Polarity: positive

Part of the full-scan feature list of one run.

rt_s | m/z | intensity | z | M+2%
973 | 620.612 | 4.9e1 | - | -
973 | 319.299 | 3.3e1 | - | -
973 | 648.647 | 3.0e1 | - | -
973 | 273.167 | 3.0e1 | - | -
973 | 492.454 | 1.8e1 | - | -
973 | 487.368 | 1.4e1 | - | -
973 | 497.487 | 1.1e1 | - | -
974 | 596.608 | 3.9e1 | - | -
974 | 548.513 | 3.2e1 | - | -
974 | 241.888 | 2.9e1 | - | -
974 | 583.593 | 2.5e1 | - | -
974 | 593.594 | 2.2e1 | - | -
974 | 142.993 | 2.1e1 | - | -
974 | 338.341 | 2.0e1 | - | -
974 | 301.152 | 1.9e1 | - | -
974 | 102.126 | 1.6e1 | - | -
974 | 535.500 | 1.4e1 | - | -
974 | 630.597 | 3.5e1 | - | -
974 | 662.661 | 3.3e1 | - | -
974 | 243.883 | 1.8e1 | - | -
974 | 186.150 | 1.6e1 | - | -
974 | 480.451 | 1.4e1 | - | -
974 | 154.994 | 1.2e1 | - | -
974 | 486.492 | 1.2e1 | - | -
975 | 621.613 | 3.1e1 | - | -
975 | 551.539 | 2.5e1 | - | -
975 | 226.954 | 2.3e1 | - | -
975 | 509.489 | 1.3e1 | - | -
975 | 136.025 | 1.2e1 | - | -
975 | 510.501 | 2.6e1 | - | -
975 | 546.512 | 1.9e1 | - | -
975 | 686.651 | 1.8e1 | - | -
976 | 576.546 | 3.9e1 | - | -
976 | 536.511 | 3.3e1 | - | -
976 | 471.329 | 2.5e1 | - | -
976 | 635.638 | 2.4e1 | - | -
976 | 674.664 | 2.3e1 | - | -
976 | 652.680 | 2.3e1 | - | -
976 | 715.188 | 1.6e1 | - | -
976 | 406.342 | 1.5e1 | - | -
976 | 629.577 | 1.3e1 | - | -
976 | 170.985 | 1.3e1 | - | -
976 | 632.611 | 4.1e1 | - | -
976 | 555.569 | 2.3e1 | - | -
976 | 642.597 | 2.0e1 | - | -
976 | 692.693 | 1.6e1 | - | -
976 | 500.513 | 1.5e1 | - | -
976 | 186.146 | 1.1e1 | - | -
977 | 534.506 | 3.2e1 | - | -
977 | 186.976 | 2.7e1 | - | -
977 | 512.529 | 2.4e1 | - | -
977 | 621.434 | 2.4e1 | - | -
977 | 637.647 | 2.4e1 | - | -
977 | 633.622 | 2.3e1 | - | -
977 | 553.564 | 1.9e1 | - | -
977 | 704.698 | 1.9e1 | - | -
977 | 112.086 | 1.5e1 | - | -
977 | 582.597 | 4.4e1 | - | -
977 | 540.551 | 3.2e1 | - | -
977 | 158.965 | 2.7e1 | - | -
977 | 443.327 | 2.0e1 | - | -
977 | 597.611 | 1.7e1 | - | -
978 | 633.150 | 3.0e1 | - | -
978 | 607.603 | 2.8e1 | - | -
978 | 508.482 | 2.7e1 | - | -
978 | 215.129 | 2.2e1 | - | -
978 | 549.527 | 2.0e1 | - | -
978 | 678.673 | 1.7e1 | - | -
978 | 513.519 | 1.6e1 | - | -
978 | 558.509 | 1.5e1 | - | -
978 | 487.355 | 1.0e1 | - | -
978 | 521.490 | 9.1e0 | - | -
978 | 413.269 | 4.3e1 | - | -
978 | 184.985 | 4.3e1 | - | -
978 | 634.631 | 3.7e1 | - | -
978 | 532.481 | 1.6e1 | - | -
978 | 170.101 | 1.2e1 | - | -
978 | 159.967 | 1.1e1 | - | -
979 | 622.634 | 4.6e1 | 1 | -
979 | 453.793 | 3.7e1 | - | -
979 | 229.147 | 3.3e1 | - | -
979 | 616.589 | 3.0e1 | - | -
979 | 650.657 | 2.8e1 | - | -
979 | 574.535 | 2.7e1 | - | -
979 | 103.955 | 2.3e1 | - | -
979 | 605.593 | 2.1e1 | - | -
979 | 609.610 | 2.4e1 | - | -
979 | 654.598 | 1.4e1 | - | -
980 | 618.603 | 3.9e1 | - | -
980 | 567.560 | 2.8e1 | - | -
980 | 664.680 | 2.5e1 | 1 | 92
980 | 593.592 | 2.4e1 | - | -
980 | 171.146 | 1.0e1 | - | -
980 | 140.999 | 2.4e1 | - | -
980 | 419.328 | 1.3e1 | - | -
980 | 554.430 | 1.1e1 | - | -
981 | 538.534 | 4.8e1 | - | -
981 | 100.508 | 4.1e1 | - | -
981 | 338.339 | 2.2e1 | - | -
981 | 561.523 | 1.5e1 | - | -
